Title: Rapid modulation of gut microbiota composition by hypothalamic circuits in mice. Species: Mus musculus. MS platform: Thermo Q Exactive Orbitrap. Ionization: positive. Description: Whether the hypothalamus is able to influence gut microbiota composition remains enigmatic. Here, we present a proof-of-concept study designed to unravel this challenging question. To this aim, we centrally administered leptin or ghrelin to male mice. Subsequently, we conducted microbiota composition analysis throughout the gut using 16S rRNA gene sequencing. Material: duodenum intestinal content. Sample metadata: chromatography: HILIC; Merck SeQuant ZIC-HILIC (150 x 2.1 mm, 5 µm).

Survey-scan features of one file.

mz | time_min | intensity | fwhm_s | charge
359.1035 | 9.31 | 2.2e5 | 13 | -
203.1219 | 9.31 | 1.2e5 | 23 | -
717.3342 | 9.31 | 1.1e5 | 13 | -
421.2109 | 9.31 | 1.1e5 | 39 | -
184.9331 | 9.31 | 1.0e5 | 13 | -
440.3366 | 9.31 | 9.2e4 | 78 | -
304.1863 | 9.36 | 1.1e6 | 36 | 1
177.0434 | 9.36 | 9.6e5 | 19 | -
713.0667 | 9.36 | 9.2e5 | 16 | -
179.0404 | 9.36 | 8.8e5 | 19 | -
711.0697 | 9.36 | 8.3e5 | 16 | -
715.0633 | 9.36 | 7.6e5 | 16 | -
181.0376 | 9.36 | 2.9e5 | 16 | -
283.0497 | 9.36 | 1.2e5 | 13 | -
73.0342 | 9.36 | 9.1e4 | 13 | -
147.0765 | 9.42 | 2.7e5 | 13 | -
419.2497 | 9.42 | 2.3e5 | 26 | -
501.3029 | 9.42 | 1.5e5 | 19 | -
146.0818 | 9.42 | 1.2e5 | 16 | -
202.1185 | 9.47 | 1.2e6 | 29 | -
82.0481 | 9.47 | 8.8e5 | 58 | 1
128.0818 | 9.47 | 3.5e5 | 19 | -
633.3458 | 9.47 | 3.0e5 | 20 | -
350.1736 | 9.47 | 2.9e5 | 13 | -
334.1856 | 9.47 | 2.6e5 | 13 | -
86.0600 | 9.47 | 2.5e5 | 33 | -
442.2660 | 9.47 | 2.2e5 | 19 | -
129.0659 | 9.47 | 2.1e5 | 52 | -
272.1337 | 9.47 | 1.7e5 | 13 | -
559.3446 | 9.47 | 1.6e5 | 13 | -
294.1541 | 9.47 | 1.1e5 | 26 | -
132.0616 | 9.47 | 6.0e4 | 33 | -
215.1389 | 9.53 | 1.0e6 | 20 | 1
423.2598 | 9.53 | 5.8e5 | 20 | -
401.2391 | 9.53 | 4.9e5 | 16 | -
417.2338 | 9.53 | 4.9e5 | 13 | -
477.2814 | 9.53 | 4.4e5 | 16 | -
373.2444 | 9.53 | 4.3e5 | 19 | -
330.2020 | 9.53 | 4.1e5 | 20 | -
397.2442 | 9.53 | 3.2e5 | 16 | -
111.0554 | 9.53 | 2.6e5 | 68 | -
391.1987 | 9.53 | 2.6e5 | 16 | -
346.1969 | 9.53 | 2.3e5 | 16 | -
190.1073 | 9.53 | 1.6e5 | 13 | -
174.1124 | 9.53 | 1.4e5 | 20 | -
70.0647 | 9.53 | 6.6e4 | 32 | -
205.1264 | 9.53 | 5.9e4 | 19 | -
239.0515 | 9.58 | 1.3e6 | 13 | -
248.1490 | 9.58 | 1.1e6 | 23 | 1
589.3416 | 9.58 | 9.5e5 | 13 | 2
295.1285 | 9.58 | 9.2e5 | 13 | -
403.2183 | 9.58 | 8.5e5 | 13 | -
533.2720 | 9.58 | 8.3e5 | 19 | -
343.1972 | 9.58 | 6.1e5 | 29 | 1
182.9851 | 9.58 | 5.3e5 | 58 | -
286.1758 | 9.58 | 4.7e5 | 23 | -
462.2346 | 9.58 | 4.5e5 | 13 | -
543.3133 | 9.58 | 3.9e5 | 13 | -
447.2239 | 9.58 | 3.7e5 | 20 | 1
338.1705 | 9.58 | 2.0e5 | 23 | -
423.2226 | 9.58 | 1.8e5 | 23 | -
142.0862 | 9.58 | 1.8e5 | 19 | -
378.1658 | 9.58 | 1.7e5 | 20 | -
527.3181 | 9.58 | 1.5e5 | 20 | -
130.1088 | 9.58 | 1.4e5 | 26 | -
518.2816 | 9.58 | 1.0e5 | 36 | -
380.1816 | 9.58 | 9.9e4 | 20 | -
108.0575 | 9.58 | 9.7e4 | 62 | -
613.3539 | 9.58 | 9.3e4 | 29 | -
409.2073 | 9.58 | 8.8e4 | 20 | -
171.1128 | 9.58 | 8.2e4 | 36 | -
68.0496 | 9.58 | 6.9e4 | 52 | -
432.2794 | 9.58 | 6.2e4 | 26 | -
247.1285 | 9.64 | 1.1e6 | 16 | -
357.2129 | 9.64 | 1.0e6 | 19 | 1
318.1656 | 9.64 | 9.1e5 | 16 | 1
446.2605 | 9.64 | 8.6e5 | 20 | -
159.1127 | 9.64 | 8.5e5 | 13 | -
86.0964 | 9.64 | 8.4e5 | 23 | -
387.2234 | 9.64 | 8.2e5 | 19 | 1
605.3294 | 9.64 | 7.6e5 | 13 | -
83.0627 | 9.64 | 5.7e5 | 39 | -
416.2500 | 9.64 | 4.7e5 | 19 | -
758.5692 | 9.64 | 4.7e5 | 19 | 1
292.1322 | 9.64 | 3.9e5 | 26 | -
644.3602 | 9.64 | 3.9e5 | 13 | -
322.1428 | 9.64 | 3.5e5 | 19 | -
88.0393 | 9.64 | 2.4e5 | 93 | -
273.1077 | 9.64 | 2.3e5 | 13 | -
201.1232 | 9.64 | 2.0e5 | 29 | -
382.1966 | 9.64 | 2.0e5 | 26 | -
96.0808 | 9.64 | 2.0e5 | 16 | -
494.2608 | 9.64 | 1.7e5 | 13 | -
474.2558 | 9.64 | 1.3e5 | 26 | -
487.2871 | 9.64 | 1.2e5 | 29 | -
197.0008 | 9.64 | 1.0e5 | 29 | -
114.0550 | 9.64 | 1.0e5 | 33 | -
521.5114 | 9.64 | 8.1e4 | 39 | -
520.2763 | 9.69 | 1.1e6 | 13 | -
587.3392 | 9.69 | 9.2e5 | 10 | -
431.2497 | 9.69 | 8.8e5 | 13 | -
276.1339 | 9.69 | 7.5e5 | 10 | -
488.2499 | 9.69 | 7.4e5 | 23 | 1
460.2763 | 9.69 | 4.9e5 | 23 | 1
376.1862 | 9.69 | 4.3e5 | 26 | -
405.2340 | 9.69 | 3.8e5 | 13 | -
217.1545 | 9.69 | 3.7e5 | 23 | -
703.3189 | 9.69 | 3.2e5 | 16 | -
229.1181 | 9.69 | 1.9e5 | 13 | -
451.2191 | 9.69 | 1.0e5 | 19 | -
557.3280 | 9.69 | 1.0e5 | 19 | -
184.9856 | 9.69 | 1.0e5 | 19 | -
492.2455 | 9.69 | 9.6e4 | 26 | -
180.1018 | 9.69 | 8.8e4 | 42 | -
106.0525 | 9.69 | 8.2e4 | 39 | -
478.2316 | 9.69 | 7.2e4 | 23 | -
142.1105 | 9.69 | 6.7e4 | 26 | -
472.2763 | 9.74 | 1.2e6 | 13 | -
613.2819 | 9.74 | 1.1e6 | 13 | 1
279.1337 | 9.74 | 7.9e5 | 16 | -
465.2010 | 9.74 | 6.7e5 | 10 | -
336.1582 | 9.74 | 6.3e5 | 19 | -
272.1601 | 9.74 | 6.0e5 | 13 | -
458.2607 | 9.74 | 5.9e5 | 19 | -
361.2076 | 9.74 | 5.5e5 | 48 | -
117.1024 | 9.74 | 4.9e5 | 16 | -
243.1338 | 9.74 | 4.8e5 | 19 | -
242.1497 | 9.74 | 4.0e5 | 19 | -
490.2866 | 9.74 | 3.6e5 | 16 | -
187.1076 | 9.74 | 2.4e5 | 26 | -
536.2706 | 9.74 | 2.2e5 | 19 | -
573.3241 | 9.74 | 1.2e5 | 13 | -
348.1582 | 9.74 | 1.2e5 | 23 | -
547.3082 | 9.74 | 9.4e4 | 13 | -
116.0819 | 9.80 | 4.5e5 | 13 | -
148.0604 | 9.80 | 2.0e5 | 23 | -
139.0502 | 9.80 | 1.5e5 | 29 | -
212.1027 | 9.80 | 1.3e5 | 23 | -
223.0912 | 9.80 | 1.2e5 | 16 | -
100.0757 | 9.85 | 1.8e6 | 42 | -
587.3030 | 9.85 | 1.2e6 | 13 | 1
245.1605 | 9.85 | 1.2e6 | 16 | -
198.0970 | 9.85 | 1.1e6 | 16 | -
332.1812 | 9.85 | 9.4e5 | 19 | 1
141.0658 | 9.85 | 7.5e5 | 16 | -
377.1812 | 9.85 | 7.4e5 | 10 | -
447.2446 | 9.85 | 6.8e5 | 13 | -
334.1968 | 9.85 | 5.0e5 | 16 | -
531.3122 | 9.85 | 4.1e5 | 26 | 1
142.1227 | 9.85 | 3.9e5 | 61 | -
389.2027 | 9.85 | 2.3e5 | 16 | -
122.0270 | 9.85 | 2.1e5 | 45 | -
441.2164 | 9.85 | 1.8e5 | 26 | -
173.1285 | 9.85 | 1.7e5 | 26 | -
409.2438 | 9.85 | 1.2e5 | 19 | -
173.0921 | 9.85 | 8.9e4 | 42 | -
615.3333 | 9.85 | 8.6e4 | 13 | -
81.0252 | 9.85 | 5.7e4 | 62 | -
191.1048 | 9.91 | 1.6e6 | 16 | -
317.1816 | 9.91 | 1.5e6 | 13 | -
331.1972 | 9.91 | 1.4e6 | 23 | 1
118.0647 | 9.91 | 9.4e5 | 22 | -
262.1282 | 9.91 | 8.5e5 | 10 | -
144.9821 | 9.91 | 8.4e5 | 125 | -
430.2656 | 9.91 | 5.6e5 | 13 | -
306.1445 | 9.91 | 4.5e5 | 13 | -
428.2499 | 9.91 | 3.2e5 | 22 | -
223.1077 | 9.91 | 2.5e5 | 10 | -
415.2176 | 9.91 | 1.4e5 | 13 | -
373.2083 | 9.91 | 6.4e4 | 13 | -
531.2766 | 9.96 | 8.3e5 | 13 | -
403.2180 | 9.96 | 5.1e5 | 19 | -
414.2339 | 9.96 | 3.6e5 | 22 | -
388.2179 | 10.01 | 4.7e5 | 16 | -
598.3538 | 10.01 | 4.3e5 | 13 | -
92.0368 | 10.01 | 1.3e5 | 22 | -
253.1177 | 10.06 | 1.1e6 | 13 | -
145.1053 | 10.06 | 7.8e5 | 13 | -
156.0420 | 10.06 | 7.0e5 | 13 | -
83.0579 | 10.06 | 5.1e5 | 51 | -
231.1449 | 10.06 | 3.8e5 | 16 | -
362.1913 | 10.06 | 3.1e5 | 13 | -
79.0417 | 10.06 | 2.6e5 | 145 | -
92.0021 | 10.06 | 1.9e5 | 16 | -
354.3362 | 10.06 | 1.6e5 | 102 | -
61.0399 | 10.12 | 1.4e6 | 35 | -
86.0964 | 10.12 | 1.2e6 | 16 | -
251.1056 | 10.12 | 6.2e5 | 9 | -
302.1706 | 10.12 | 4.9e5 | 19 | -
291.1740 | 10.12 | 3.3e5 | 38 | -
317.1816 | 10.17 | 1.8e6 | 13 | 1
117.0677 | 10.17 | 9.7e5 | 9 | -
152.0705 | 10.17 | 9.6e5 | 25 | -
116.1050 | 10.17 | 7.2e5 | 25 | -
148.0967 | 10.17 | 4.1e5 | 13 | -
473.2712 | 10.17 | 3.3e5 | 13 | -
502.2862 | 10.17 | 1.6e5 | 42 | -
433.2286 | 10.17 | 1.5e5 | 22 | -
161.0919 | 10.22 | 5.9e5 | 13 | -
444.2449 | 10.22 | 2.9e5 | 28 | -
402.2340 | 10.22 | 2.9e5 | 35 | -
417.2336 | 10.22 | 2.6e5 | 13 | -
345.2128 | 10.22 | 2.2e5 | 10 | -
488.2693 | 10.22 | 1.4e5 | 32 | -
101.0790 | 10.22 | 8.5e4 | 32 | -
76.0757 | 10.27 | 1.5e6 | 13 | -
387.2234 | 10.27 | 1.2e6 | 16 | -
64.0160 | 10.27 | 1.1e6 | 45 | -
347.1921 | 10.27 | 5.1e5 | 25 | -
132.0657 | 10.27 | 2.6e5 | 19 | -
129.0658 | 10.27 | 1.7e5 | 58 | -
459.2555 | 10.27 | 1.5e5 | 19 | -
487.2867 | 10.27 | 1.3e5 | 29 | -
437.2030 | 10.27 | 1.2e5 | 16 | -
322.1425 | 10.27 | 1.2e5 | 19 | -
212.0949 | 10.27 | 1.0e5 | 22 | -
334.1393 | 10.33 | 1.3e6 | 13 | -
141.0659 | 10.33 | 9.2e5 | 16 | -
247.1287 | 10.33 | 8.6e5 | 13 | -
515.2821 | 10.33 | 7.5e5 | 19 | 1
108.0682 | 10.33 | 6.4e5 | 196 | -
260.1602 | 10.33 | 5.6e5 | 16 | -
468.3178 | 10.33 | 5.3e5 | 13 | -
132.1083 | 10.33 | 4.7e5 | 19 | -
391.2182 | 10.33 | 3.6e5 | 16 | -
383.2285 | 10.33 | 2.6e5 | 25 | -
196.0969 | 10.33 | 2.2e5 | 60 | -
460.2764 | 10.33 | 1.7e5 | 13 | -
204.1229 | 10.33 | 1.7e5 | 45 | -
501.3026 | 10.33 | 1.6e5 | 19 | -
440.3367 | 10.33 | 1.3e5 | 148 | -
108.0575 | 10.33 | 1.2e5 | 118 | -
555.3123 | 10.33 | 1.0e5 | 16 | -
787.6010 | 10.33 | 6.7e4 | 13 | -
105.0424 | 10.38 | 9.0e5 | 26 | -
373.2078 | 10.38 | 6.2e5 | 19 | -
446.2239 | 10.38 | 6.2e5 | 10 | -
165.0771 | 10.38 | 6.1e5 | 418 | -
377.2028 | 10.38 | 4.5e5 | 13 | -
187.0364 | 10.38 | 4.2e5 | 16 | -
389.2027 | 10.38 | 3.0e5 | 22 | -
274.0222 | 10.38 | 2.6e5 | 22 | -
82.0418 | 10.38 | 2.0e5 | 142 | -
104.0420 | 10.38 | 1.8e5 | 16 | -
106.0863 | 10.38 | 1.7e5 | 19 | -
64.0160 | 10.43 | 1.7e6 | 16 | -
162.0568 | 10.43 | 1.6e6 | 16 | -
186.1488 | 10.43 | 1.5e6 | 26 | 1
79.9897 | 10.43 | 1.4e6 | 16 | -
234.1487 | 10.43 | 1.4e6 | 32 | 1
162.1663 | 10.43 | 1.4e6 | 16 | -
162.1014 | 10.43 | 1.1e6 | 16 | -
144.0655 | 10.43 | 1.1e6 | 51 | -
88.1121 | 10.43 | 1.0e6 | 29 | 1
162.1255 | 10.43 | 8.0e5 | 13 | -
320.1812 | 10.43 | 7.5e5 | 22 | -
575.2824 | 10.43 | 7.2e5 | 13 | 1
172.1330 | 10.43 | 7.0e5 | 16 | -
67.0418 | 10.43 | 6.4e5 | 225 | -
220.1329 | 10.43 | 6.2e5 | 26 | -
122.0270 | 10.43 | 6.2e5 | 13 | -
138.1158 | 10.43 | 5.7e5 | 51 | -
133.0989 | 10.43 | 5.1e5 | 54 | -
74.0601 | 10.43 | 4.9e5 | 25 | -
262.1286 | 10.43 | 4.8e5 | 16 | -
92.1103 | 10.43 | 4.4e5 | 16 | -
116.1070 | 10.43 | 3.9e5 | 26 | -
218.1211 | 10.43 | 3.8e5 | 26 | -
66.0340 | 10.43 | 3.7e5 | 190 | -
134.0813 | 10.43 | 3.5e5 | 26 | -
204.1053 | 10.43 | 3.1e5 | 19 | -
184.1334 | 10.43 | 3.1e5 | 26 | -
184.0942 | 10.43 | 3.1e5 | 13 | -
124.0588 | 10.43 | 3.1e5 | 22 | -
210.1124 | 10.43 | 2.8e5 | 48 | -
123.0967 | 10.43 | 2.8e5 | 38 | -
104.0529 | 10.43 | 2.4e5 | 19 | -
73.0842 | 10.43 | 2.3e5 | 19 | -
129.1022 | 10.43 | 2.3e5 | 25 | -
114.0550 | 10.43 | 2.1e5 | 22 | -
355.2837 | 10.43 | 2.1e5 | 26 | -
170.1177 | 10.43 | 1.8e5 | 26 | -
225.0981 | 10.43 | 1.7e5 | 135 | -
159.1125 | 10.43 | 1.3e5 | 32 | -
127.0389 | 10.43 | 1.3e5 | 29 | -
205.1812 | 10.43 | 1.3e5 | 19 | -
123.0855 | 10.43 | 1.2e5 | 26 | -
489.2528 | 10.43 | 1.0e5 | 13 | -
282.2790 | 10.43 | 8.3e4 | 26 | -
308.2942 | 10.43 | 7.0e4 | 29 | -
110.0546 | 10.43 | 6.4e4 | 16 | -
267.1337 | 10.49 | 1.5e6 | 13 | -
74.0965 | 10.49 | 1.4e6 | 71 | -
82.0481 | 10.49 | 1.1e6 | 41 | -
103.0390 | 10.49 | 9.2e5 | 16 | -
616.3297 | 10.49 | 7.4e5 | 22 | 1
357.2492 | 10.49 | 6.0e5 | 13 | -
306.2789 | 10.49 | 2.8e5 | 61 | -
343.1973 | 10.49 | 2.2e5 | 22 | -
85.0279 | 10.49 | 2.1e5 | 13 | -
207.1817 | 10.49 | 2.0e5 | 19 | -
228.1017 | 10.49 | 1.9e5 | 29 | -
348.3103 | 10.49 | 1.7e5 | 29 | -
100.1116 | 10.49 | 1.6e5 | 13 | -
156.1384 | 10.49 | 1.6e5 | 58 | -
102.1277 | 10.49 | 6.9e4 | 26 | -
84.0808 | 10.54 | 1.4e6 | 13 | -
317.1816 | 10.54 | 5.4e5 | 13 | -
318.1658 | 10.54 | 4.0e5 | 26 | -
60.0810 | 10.54 | 3.6e5 | 16 | -
162.1283 | 10.54 | 3.5e5 | 19 | -
432.2449 | 10.54 | 3.2e5 | 16 | -
162.0813 | 10.54 | 2.0e5 | 16 | -
413.2388 | 10.54 | 9.4e4 | 16 | -
344.2274 | 10.54 | 7.3e4 | 26 | -
81.0252 | 10.54 | 6.6e4 | 26 | -
260.1603 | 10.59 | 1.4e6 | 13 | -
276.1551 | 10.59 | 1.4e6 | 16 | -
372.3105 | 10.59 | 9.9e5 | 45 | 1
607.3090 | 10.59 | 8.5e5 | 13 | -
94.0526 | 10.59 | 6.2e5 | 193 | -
176.1282 | 10.59 | 2.6e5 | 13 | -
462.2553 | 10.59 | 1.7e5 | 19 | -
153.0659 | 10.59 | 1.5e5 | 54 | -
220.1176 | 10.59 | 1.2e5 | 48 | -
81.0644 | 10.59 | 7.5e4 | 77 | -
246.1446 | 10.65 | 1.8e6 | 13 | -
303.1661 | 10.65 | 1.0e6 | 22 | -
232.1290 | 10.65 | 1.0e6 | 10 | -
96.0444 | 10.65 | 4.4e5 | 45 | -
279.1004 | 10.65 | 2.0e5 | 13 | -
374.3261 | 10.65 | 1.8e5 | 42 | -
396.3106 | 10.65 | 7.8e4 | 29 | -
205.1183 | 10.70 | 1.1e6 | 10 | -
121.0163 | 10.70 | 3.5e5 | 19 | -
122.9192 | 10.70 | 3.0e5 | 13 | -
139.9147 | 10.70 | 1.8e5 | 16 | -
82.9848 | 10.70 | 9.5e4 | 16 | -
82.0076 | 10.70 | 8.5e4 | 13 | -
79.9921 | 10.76 | 1.7e6 | 19 | -
458.7699 | 10.76 | 1.6e6 | 13 | -
79.9872 | 10.76 | 1.6e6 | 19 | -
533.3257 | 10.76 | 1.2e6 | 22 | -
542.7314 | 10.76 | 1.1e6 | 13 | -
376.8062 | 10.76 | 1.0e6 | 13 | -
80.9868 | 10.76 | 9.3e5 | 19 | -
112.8957 | 10.76 | 8.5e5 | 13 | -
80.0089 | 10.76 | 7.1e5 | 19 | -
460.7678 | 10.76 | 7.0e5 | 13 | -
544.7293 | 10.76 | 4.8e5 | 13 | -
132.1424 | 10.76 | 3.6e5 | 35 | -
626.6922 | 10.76 | 3.6e5 | 13 | -
294.8431 | 10.76 | 3.6e5 | 13 | -
126.9208 | 10.76 | 3.2e5 | 13 | -
220.9015 | 10.76 | 3.1e5 | 13 | -
210.8820 | 10.76 | 3.0e5 | 13 | -
133.1077 | 10.76 | 2.8e5 | 29 | -
160.1333 | 10.76 | 2.7e5 | 13 | -
114.8927 | 10.76 | 2.6e5 | 16 | -
710.6543 | 10.76 | 2.6e5 | 13 | -
274.8729 | 10.76 | 2.3e5 | 13 | -
196.8571 | 10.76 | 2.1e5 | 13 | -
628.6905 | 10.76 | 2.1e5 | 13 | -
168.9302 | 10.76 | 2.0e5 | 13 | -
280.8182 | 10.76 | 1.9e5 | 13 | -
393.2396 | 10.76 | 1.9e5 | 16 | -
240.1227 | 10.76 | 1.7e5 | 61 | -
794.6140 | 10.76 | 1.6e5 | 13 | -
158.0680 | 10.76 | 1.4e5 | 22 | -
218.1386 | 10.76 | 1.3e5 | 29 | -
304.8623 | 10.76 | 1.3e5 | 13 | -
388.3052 | 10.76 | 8.4e4 | 39 | -
136.9402 | 10.81 | 3.0e5 | 13 | -
232.1541 | 10.81 | 1.6e5 | 32 | -
122.8875 | 10.81 | 1.2e5 | 13 | -
233.0785 | 10.81 | 9.0e4 | 22 | -
319.1398 | 10.86 | 3.5e5 | 10 | -
152.0221 | 10.86 | 2.6e5 | 29 | -
214.1437 | 10.86 | 1.3e5 | 48 | -
403.2180 | 10.86 | 1.3e5 | 22 | -
103.0866 | 10.91 | 8.2e5 | 16 | -
132.0966 | 10.91 | 8.1e5 | 54 | -
374.2030 | 10.91 | 5.7e5 | 22 | -
121.0648 | 10.91 | 5.6e5 | 16 | -
146.1653 | 10.91 | 4.7e5 | 32 | -
348.1762 | 10.91 | 4.2e5 | 16 | -
150.0762 | 10.91 | 2.8e5 | 19 | -
147.0785 | 10.91 | 2.3e5 | 19 | -
160.0757 | 10.91 | 1.9e5 | 26 | -
391.2182 | 10.91 | 1.7e5 | 13 | -
140.0706 | 10.91 | 1.1e5 | 26 | -
131.0492 | 10.91 | 1.1e5 | 32 | -
226.1184 | 10.91 | 9.2e4 | 39 | -
157.0972 | 10.97 | 5.6e5 | 13 | -
290.1708 | 10.97 | 5.4e5 | 10 | -
86.0600 | 10.97 | 5.2e5 | 19 | -
182.1175 | 10.97 | 4.3e5 | 19 | -
284.1603 | 10.97 | 3.7e5 | 16 | -
418.2292 | 10.97 | 2.5e5 | 32 | -
130.1227 | 10.97 | 2.4e5 | 29 | -
